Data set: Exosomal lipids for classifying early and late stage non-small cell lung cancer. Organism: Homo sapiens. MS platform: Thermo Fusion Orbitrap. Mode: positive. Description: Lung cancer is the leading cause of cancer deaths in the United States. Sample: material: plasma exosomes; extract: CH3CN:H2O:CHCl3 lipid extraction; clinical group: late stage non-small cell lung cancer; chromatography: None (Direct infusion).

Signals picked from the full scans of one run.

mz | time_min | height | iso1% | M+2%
907.773 | 1.04 | 1.6e5 | - | -
605.373 | 1.22 | 1.4e5 | - | -
503.325 | 1.31 | 1.2e6 | - | -
202.107 | 1.31 | 1.4e5 | - | -
752.559 | 1.40 | 1.3e5 | - | -
503.325 | 1.58 | 1.2e6 | - | -
793.593 | 1.67 | 2.0e5 | - | -
906.848 | 1.67 | 1.6e5 | - | -
389.257 | 1.85 | 7.1e5 | - | -
702.563 | 1.85 | 1.5e5 | - | -
569.460 | 1.94 | 5.5e5 | - | -
815.700 | 1.94 | 4.5e5 | - | -
460.269 | 1.94 | 1.8e5 | - | -
556.442 | 1.94 | 1.8e5 | - | -
810.601 | 2.03 | 4.6e6 | - | -
906.710 | 2.03 | 2.1e6 | - | -
934.741 | 2.03 | 8.5e5 | 58 | -
836.616 | 2.03 | 4.7e5 | - | -
631.422 | 2.03 | 2.4e5 | - | -
558.349 | 2.03 | 2.4e5 | - | -
933.729 | 2.03 | 2.3e5 | - | -
897.773 | 2.03 | 2.1e5 | - | -
516.332 | 2.03 | 1.7e5 | - | -
808.585 | 2.12 | 1.5e6 | - | -
608.385 | 2.12 | 9.8e5 | 31 | -
862.684 | 2.12 | 9.6e5 | 64 | -
648.380 | 2.12 | 7.6e5 | 33 | -
692.406 | 2.12 | 5.3e5 | - | -
652.412 | 2.12 | 4.9e5 | - | -
908.717 | 2.12 | 4.4e5 | - | -
446.254 | 2.12 | 4.1e5 | - | -
614.442 | 2.12 | 4.0e5 | - | -
769.593 | 2.12 | 3.6e5 | - | -
724.506 | 2.12 | 3.3e5 | - | -
1204.790 | 2.12 | 2.6e5 | - | -
256.300 | 2.12 | 2.0e5 | - | -
646.401 | 2.12 | 1.9e5 | - | -
518.322 | 2.12 | 1.9e5 | - | -
446.120 | 2.12 | 1.6e5 | - | -
344.228 | 2.21 | 2.7e6 | - | -
564.359 | 2.21 | 2.3e6 | 26 | -
560.328 | 2.21 | 1.3e6 | 29 | -
695.499 | 2.21 | 7.2e5 | - | -
415.254 | 2.21 | 5.1e5 | - | -
890.715 | 2.21 | 3.7e5 | 62 | -
430.265 | 2.21 | 3.2e5 | - | -
386.238 | 2.21 | 2.8e5 | - | -
602.375 | 2.21 | 2.2e5 | - | -
432.280 | 2.30 | 6.4e6 | - | -
476.307 | 2.30 | 5.5e6 | - | -
272.295 | 2.30 | 5.3e6 | - | -
520.333 | 2.30 | 3.9e6 | 23 | -
195.102 | 2.30 | 2.5e6 | 9 | -
245.267 | 2.30 | 2.1e6 | - | -
548.504 | 2.30 | 1.3e6 | 39 | -
239.149 | 2.30 | 1.1e6 | - | -
228.269 | 2.30 | 8.9e5 | - | -
200.237 | 2.30 | 8.1e5 | - | -
256.175 | 2.30 | 7.6e5 | - | -
605.357 | 2.30 | 3.2e5 | - | -
417.218 | 2.30 | 3.1e5 | - | -
474.291 | 2.30 | 2.7e5 | - | -
301.205 | 2.30 | 2.5e5 | - | -
696.438 | 2.30 | 2.4e5 | - | -
582.458 | 2.30 | 2.2e5 | - | -
736.433 | 2.30 | 2.1e5 | - | -
260.258 | 2.30 | 1.9e5 | - | -
737.546 | 2.30 | 1.9e5 | - | -
202.076 | 2.58 | 3.6e3 | - | -
201.070 | 2.58 | 2.1e3 | 16 | -
201.640 | 2.58 | 4.5e2 | - | -
202.078 | 2.67 | 5.7e5 | 17 | -
203.085 | 2.67 | 8.1e4 | - | -
201.077 | 2.67 | 2.2e2 | - | -
190.073 | 2.77 | 8.2e2 | - | -
178.078 | 2.77 | 5.2e2 | - | -
218.073 | 2.77 | 4.8e2 | - | -
202.078 | 2.87 | 5.6e5 | 17 | -
205.101 | 2.87 | 1.5e3 | 20 | -
216.081 | 2.87 | 8.4e2 | - | -
1573.263 | 2.87 | 5.8e2 | - | -
342.622 | 2.87 | 4.5e2 | - | -
1489.944 | 2.87 | 4.2e2 | - | -
201.070 | 2.97 | 2.2e3 | 15 | -
1204.676 | 2.97 | 1.0e3 | - | -
200.062 | 2.97 | 9.2e2 | - | -
1573.446 | 2.97 | 6.5e2 | - | -
205.088 | 2.97 | 4.9e2 | - | -
190.078 | 2.97 | 2.0e2 | - | -
204.093 | 3.07 | 7.4e3 | - | -
1204.438 | 3.07 | 1.2e3 | - | -
214.065 | 3.07 | 1.2e3 | - | -
202.081 | 3.07 | 1.1e3 | - | -
216.076 | 3.07 | 2.7e2 | - | -
1573.233 | 3.16 | 8.4e2 | - | -
206.109 | 3.16 | 6.0e2 | - | -
590.426 | 3.55 | 2.3e6 | 31 | -
678.479 | 3.55 | 2.2e6 | 35 | -
634.453 | 3.55 | 2.0e6 | 39 | -
546.400 | 3.55 | 1.8e6 | 36 | -
722.505 | 3.55 | 1.7e6 | 36 | -
502.374 | 3.55 | 1.4e6 | 33 | -
902.816 | 3.55 | 1.1e6 | - | -
766.531 | 3.55 | 1.0e6 | 39 | -
458.348 | 3.55 | 1.0e6 | 30 | -
353.136 | 3.55 | 1.0e6 | 22 | -
810.557 | 3.55 | 5.9e5 | 43 | -
638.520 | 3.55 | 4.9e5 | - | -
414.321 | 3.55 | 4.4e5 | - | -
594.494 | 3.55 | 4.3e5 | - | -
444.405 | 3.55 | 3.3e5 | - | -
427.378 | 3.55 | 3.3e5 | - | -
682.546 | 3.55 | 3.0e5 | - | -
660.317 | 3.55 | 2.9e5 | - | -
550.468 | 3.55 | 2.6e5 | - | -
384.217 | 3.55 | 2.4e5 | - | -
665.272 | 3.55 | 2.0e5 | - | -
402.228 | 3.55 | 1.7e5 | - | -
594.161 | 3.55 | 1.5e5 | - | -
548.504 | 3.64 | 1.8e6 | 38 | -
701.410 | 3.64 | 6.3e5 | 48 | -
687.548 | 3.64 | 4.5e5 | 46 | -
419.316 | 3.64 | 4.0e5 | - | -
399.250 | 3.64 | 4.0e5 | - | -
854.584 | 3.64 | 2.5e5 | - | -
386.186 | 3.64 | 2.4e5 | - | -
556.442 | 3.64 | 2.3e5 | - | -
512.416 | 3.64 | 2.2e5 | - | -
705.591 | 3.64 | 2.1e5 | - | -
726.573 | 3.64 | 2.0e5 | - | -
685.415 | 3.64 | 1.9e5 | - | -
642.515 | 3.64 | 1.9e5 | - | -
672.526 | 3.64 | 1.8e5 | - | -
600.468 | 3.64 | 1.8e5 | - | -
1204.491 | 3.64 | 1.7e5 | - | -
758.222 | 3.64 | 1.7e5 | - | -
717.404 | 3.64 | 1.6e5 | - | -
678.327 | 3.64 | 1.5e5 | - | -
301.203 | 3.64 | 1.5e5 | - | -
647.459 | 3.73 | 2.8e6 | 44 | 10
764.574 | 3.73 | 1.7e6 | 54 | -
503.325 | 3.73 | 1.2e6 | - | -
778.590 | 3.73 | 7.2e5 | - | -
932.726 | 3.73 | 6.8e5 | - | -
569.460 | 3.73 | 4.8e5 | - | -
751.562 | 3.73 | 4.6e5 | - | -
949.724 | 3.73 | 2.4e5 | - | -
284.258 | 3.73 | 2.3e5 | - | -
468.390 | 3.73 | 2.1e5 | - | -
372.220 | 3.73 | 2.1e5 | - | -
214.253 | 3.73 | 1.9e5 | - | -
786.503 | 3.73 | 1.9e5 | - | -
299.306 | 3.73 | 1.9e5 | - | -
598.489 | 3.73 | 1.9e5 | - | -
715.429 | 3.73 | 1.9e5 | - | -
789.611 | 3.73 | 1.9e5 | - | -
434.780 | 3.73 | 1.9e5 | - | -
658.510 | 3.73 | 1.8e5 | - | -
583.879 | 3.73 | 1.7e5 | - | -
699.502 | 3.73 | 1.7e5 | - | -
810.601 | 3.82 | 4.3e6 | - | -
808.585 | 3.82 | 1.5e6 | - | -
902.817 | 3.82 | 1.4e6 | - | -
453.167 | 3.82 | 5.3e5 | - | -
836.616 | 3.82 | 4.0e5 | - | -
625.299 | 3.82 | 3.0e5 | - | -
517.903 | 3.82 | 2.2e5 | - | -
725.557 | 3.82 | 1.9e5 | - | -
1204.503 | 3.82 | 1.7e5 | - | -
397.201 | 3.91 | 1.9e5 | - | -
702.562 | 3.91 | 1.7e5 | - | -
737.546 | 3.91 | 1.6e5 | - | -
463.150 | 3.91 | 1.3e5 | - | -
173.449 | 4.00 | 2.8e5 | - | -
757.448 | 4.00 | 2.2e5 | - | -
789.620 | 4.08 | 5.6e5 | - | -
779.593 | 4.08 | 4.0e5 | - | -
417.218 | 4.08 | 3.2e5 | - | -
850.542 | 4.08 | 2.3e5 | - | -
616.463 | 4.08 | 2.0e5 | - | -
499.807 | 4.08 | 1.8e5 | - | -
428.255 | 4.08 | 1.7e5 | - | -
612.483 | 4.08 | 1.7e5 | - | -
836.616 | 4.17 | 3.4e5 | - | -
757.622 | 4.17 | 1.5e5 | - | -
906.847 | 4.17 | 1.5e5 | - | -
216.123 | 4.17 | 1.4e5 | - | -
389.257 | 4.26 | 5.6e5 | - | -
815.699 | 4.26 | 4.0e5 | - | -
399.250 | 4.26 | 2.6e5 | - | -
279.159 | 4.26 | 2.2e5 | - | -
473.279 | 4.26 | 2.1e5 | - | -
202.107 | 4.26 | 1.9e5 | - | -
598.431 | 4.26 | 1.8e5 | - | -
220.182 | 4.26 | 1.8e5 | - | -
808.585 | 4.35 | 1.4e6 | - | -
606.546 | 4.35 | 3.2e5 | - | -
533.457 | 4.35 | 2.6e5 | - | -
474.402 | 4.35 | 2.3e5 | - | -
282.279 | 4.35 | 2.3e5 | - | -
531.468 | 4.35 | 2.2e5 | - | -
565.502 | 4.35 | 2.2e5 | - | -
802.688 | 4.35 | 1.8e5 | - | -
610.489 | 4.35 | 1.5e5 | - | -
583.377 | 4.44 | 2.6e5 | - | -
279.232 | 4.44 | 1.6e5 | - | -
430.265 | 4.44 | 1.5e5 | - | -
626.484 | 4.44 | 1.5e5 | - | -
256.263 | 4.53 | 1.6e5 | - | -
838.632 | 4.71 | 1.5e5 | - | -
328.205 | 4.71 | 1.4e5 | - | -
793.594 | 4.71 | 1.3e5 | - | -
399.251 | 4.80 | 3.0e5 | - | -
717.404 | 4.89 | 1.5e5 | - | -
1204.115 | 4.98 | 1.8e5 | - | -
815.699 | 5.07 | 3.7e5 | - | -
934.741 | 5.07 | 2.2e5 | - | -
766.581 | 5.07 | 1.6e5 | - | -
761.580 | 5.16 | 2.5e5 | - | -
818.606 | 5.16 | 1.9e5 | - | -
434.780 | 5.16 | 1.8e5 | - | -
674.593 | 5.16 | 1.6e5 | - | -
924.801 | 5.16 | 1.6e5 | - | -
503.325 | 5.25 | 1.1e6 | - | -
504.280 | 5.25 | 2.0e5 | - | -
658.510 | 5.25 | 1.9e5 | - | -
463.801 | 5.25 | 1.9e5 | - | -
616.463 | 5.25 | 1.8e5 | - | -
631.422 | 5.25 | 1.8e5 | - | -
587.317 | 5.25 | 1.5e5 | - | -
810.601 | 5.43 | 4.0e6 | - | -
760.641 | 5.43 | 1.8e5 | - | -
463.150 | 5.52 | 1.5e5 | - | -
605.373 | 5.61 | 2.0e5 | - | -
881.757 | 5.61 | 2.0e5 | - | -
372.347 | 5.61 | 1.6e5 | - | -
686.541 | 5.61 | 1.5e5 | - | -
761.588 | 5.70 | 2.4e6 | - | -
836.616 | 5.70 | 3.9e5 | - | -
517.903 | 5.70 | 2.2e5 | - | -
537.165 | 5.70 | 1.8e5 | - | -
372.220 | 5.70 | 1.8e5 | - | -
379.228 | 5.70 | 1.8e5 | - | -
397.201 | 5.70 | 1.5e5 | - | -
608.395 | 5.70 | 1.5e5 | - | -
610.489 | 5.70 | 1.5e5 | - | -
810.601 | 5.79 | 4.4e6 | - | -
808.585 | 5.79 | 1.6e6 | - | -
503.324 | 5.79 | 1.0e6 | - | -
815.699 | 5.79 | 4.2e5 | - | -
653.422 | 5.79 | 2.0e5 | - | -
702.563 | 5.79 | 1.7e5 | - | -
531.468 | 5.79 | 1.6e5 | - | -
562.343 | 5.79 | 1.6e5 | - | -
281.138 | 5.79 | 1.6e5 | - | -
505.425 | 5.88 | 2.1e5 | - | -
448.233 | 5.88 | 1.7e5 | - | -
757.622 | 5.88 | 1.7e5 | - | -
1048.772 | 5.88 | 1.6e5 | - | -
838.632 | 5.88 | 1.6e5 | - | -
629.401 | 5.88 | 1.6e5 | - | -
447.117 | 5.88 | 1.5e5 | - | -
491.796 | 5.88 | 1.5e5 | - | -
897.773 | 5.97 | 1.9e5 | - | -
758.222 | 5.97 | 1.6e5 | - | -
568.367 | 5.97 | 1.6e5 | - | -
389.257 | 6.06 | 6.7e5 | - | -
556.367 | 6.06 | 1.5e5 | - | -
503.325 | 6.15 | 1.1e6 | - | -
741.554 | 6.15 | 1.9e5 | - | -
730.538 | 6.15 | 1.9e5 | - | -
582.458 | 6.15 | 1.9e5 | - | -
466.410 | 6.15 | 1.8e5 | - | -
820.621 | 6.15 | 1.7e5 | - | -
902.817 | 6.24 | 1.4e6 | - | -
635.456 | 6.24 | 2.1e5 | - | -
822.754 | 6.24 | 2.0e5 | - | -
996.600 | 6.24 | 1.9e5 | - | -
371.358 | 6.24 | 1.7e5 | - | -
315.309 | 6.24 | 1.6e5 | - | -
316.212 | 6.33 | 1.7e7 | - | -
504.389 | 6.33 | 2.1e5 | - | -
1331.070 | 6.33 | 1.9e5 | - | -
526.556 | 6.33 | 1.7e5 | - | -
810.601 | 6.42 | 4.4e6 | - | -
604.370 | 6.42 | 6.0e5 | - | -
249.183 | 6.42 | 2.0e5 | - | -
708.512 | 6.42 | 1.8e5 | - | -
434.780 | 6.42 | 1.8e5 | - | -
674.593 | 6.42 | 1.8e5 | - | -
328.205 | 6.42 | 1.7e5 | - | -
891.718 | 6.42 | 1.6e5 | - | -
350.207 | 6.42 | 1.5e5 | - | -
907.773 | 6.42 | 1.5e5 | - | -
674.672 | 6.50 | 2.2e5 | - | -
684.203 | 6.50 | 1.9e5 | - | -
696.438 | 6.50 | 1.7e5 | - | -
271.154 | 6.50 | 1.7e5 | - | -
299.162 | 6.50 | 1.6e5 | - | -
815.700 | 6.59 | 4.0e5 | - | -
696.577 | 6.59 | 1.8e5 | - | -
612.483 | 6.59 | 1.6e5 | - | -
459.298 | 6.59 | 1.4e5 | - | -
214.253 | 6.68 | 1.4e5 | - | -
836.616 | 6.77 | 4.1e5 | - | -
372.220 | 6.77 | 2.1e5 | - | -
838.632 | 6.77 | 1.9e5 | - | -
532.278 | 6.77 | 1.7e5 | - | -
397.201 | 6.77 | 1.7e5 | - | -
702.562 | 6.77 | 1.6e5 | - | -
442.416 | 6.77 | 1.5e5 | - | -
431.206 | 6.77 | 1.4e5 | - | -
658.510 | 6.95 | 1.8e5 | - | -
531.468 | 6.95 | 1.7e5 | - | -
565.299 | 6.95 | 1.7e5 | - | -
236.173 | 6.95 | 1.7e5 | - | -
194.126 | 6.95 | 1.4e5 | - | -
673.581 | 7.04 | 2.0e5 | - | -
556.442 | 7.04 | 1.7e5 | - | -
410.472 | 7.04 | 1.6e5 | - | -
448.233 | 7.04 | 1.5e5 | - | -
801.552 | 7.13 | 1.8e5 | - | -
808.585 | 7.22 | 1.5e6 | - | -
389.257 | 7.22 | 7.1e5 | - | -
789.619 | 7.22 | 4.6e5 | - | -
202.107 | 7.22 | 1.5e5 | - | -
815.699 | 7.31 | 3.8e5 | - | -
653.421 | 7.31 | 1.7e5 | - | -
463.150 | 7.49 | 1.5e5 | - | -
808.585 | 7.67 | 1.2e6 | - | -
815.699 | 7.67 | 3.8e5 | - | -
379.228 | 7.67 | 1.9e5 | - | -
428.255 | 7.67 | 1.7e5 | - | -
216.123 | 7.67 | 1.7e5 | - | -
602.375 | 7.67 | 1.6e5 | - | -
610.184 | 7.67 | 1.4e5 | - | -
634.876 | 7.76 | 2.8e5 | - | -
448.233 | 7.76 | 1.5e5 | - | -
498.901 | 7.94 | 3.3e5 | - | -
566.889 | 8.03 | 3.7e5 | - | -
430.914 | 8.03 | 3.5e5 | - | -
702.863 | 8.03 | 2.3e5 | - | -
362.926 | 8.03 | 2.1e5 | - | -
810.601 | 8.30 | 4.0e6 | - | -
301.204 | 8.30 | 2.2e5 | - | -
725.557 | 8.30 | 1.9e5 | - | -
583.879 | 8.30 | 1.9e5 | - | -
538.431 | 8.30 | 1.5e5 | - | -
902.817 | 8.39 | 1.3e6 | - | -
389.257 | 8.39 | 9.6e5 | - | -
173.449 | 8.39 | 4.8e5 | - | -
456.405 | 8.39 | 1.9e5 | - | -
793.593 | 8.39 | 1.9e5 | - | -
757.448 | 8.39 | 1.8e5 | - | -
850.542 | 8.39 | 1.6e5 | - | -
897.774 | 8.48 | 1.6e5 | - | -
490.286 | 8.66 | 2.1e5 | - | -
757.622 | 8.66 | 1.8e5 | - | -
397.201 | 8.66 | 1.7e5 | - | -
410.472 | 8.66 | 1.7e5 | - | -
377.233 | 8.66 | 1.6e5 | - | -
658.510 | 8.75 | 2.1e5 | - | -
202.107 | 8.75 | 1.6e5 | - | -
924.801 | 8.75 | 1.5e5 | - | -
610.325 | 8.84 | 1.9e5 | - | -
389.257 | 8.93 | 1.9e6 | - | -
736.543 | 8.93 | 6.5e5 | 42 | -
301.205 | 8.93 | 4.2e5 | - | -
653.417 | 8.93 | 3.2e5 | - | -
616.463 | 8.93 | 2.7e5 | - | -
598.489 | 8.93 | 2.3e5 | - | -
556.442 | 8.93 | 2.2e5 | - | -
510.437 | 8.93 | 2.1e5 | - | -
452.395 | 8.93 | 2.1e5 | - | -
478.311 | 8.93 | 2.1e5 | - | -
446.260 | 8.93 | 2.0e5 | - | -
672.526 | 8.93 | 1.9e5 | - | -
654.515 | 8.93 | 1.8e5 | - | -
466.410 | 8.93 | 1.7e5 | - | -
544.340 | 8.93 | 1.6e5 | - | -
463.801 | 9.01 | 1.8e5 | - | -
517.903 | 9.10 | 2.0e5 | - | -
810.601 | 9.19 | 4.1e6 | - | -
761.588 | 9.19 | 2.4e6 | - | -
789.619 | 9.19 | 4.6e5 | - | -
503.275 | 9.28 | 2.0e5 | - | -
674.593 | 9.28 | 1.9e5 | - | -
369.384 | 9.28 | 1.7e5 | - | -
758.222 | 9.28 | 1.7e5 | - | -
371.358 | 9.28 | 1.6e5 | - | -
640.393 | 9.28 | 1.6e5 | - | -
434.245 | 9.37 | 2.1e5 | - | -
318.216 | 9.37 | 1.9e5 | - | -
949.724 | 9.37 | 1.8e5 | - | -
350.207 | 9.37 | 1.7e5 | - | -
450.771 | 9.46 | 1.9e5 | - | -
202.107 | 9.64 | 1.6e5 | - | -
730.538 | 9.64 | 1.5e5 | - | -
442.417 | 9.64 | 1.5e5 | - | -
1331.070 | 9.73 | 2.1e5 | - | -
907.772 | 9.73 | 1.6e5 | - | -
463.801 | 9.82 | 2.6e5 | - | -
653.422 | 9.82 | 1.8e5 | - | -
335.223 | 9.82 | 1.6e5 | - | -
389.257 | 10.00 | 1.0e6 | - | -
534.312 | 10.00 | 1.5e5 | - | -
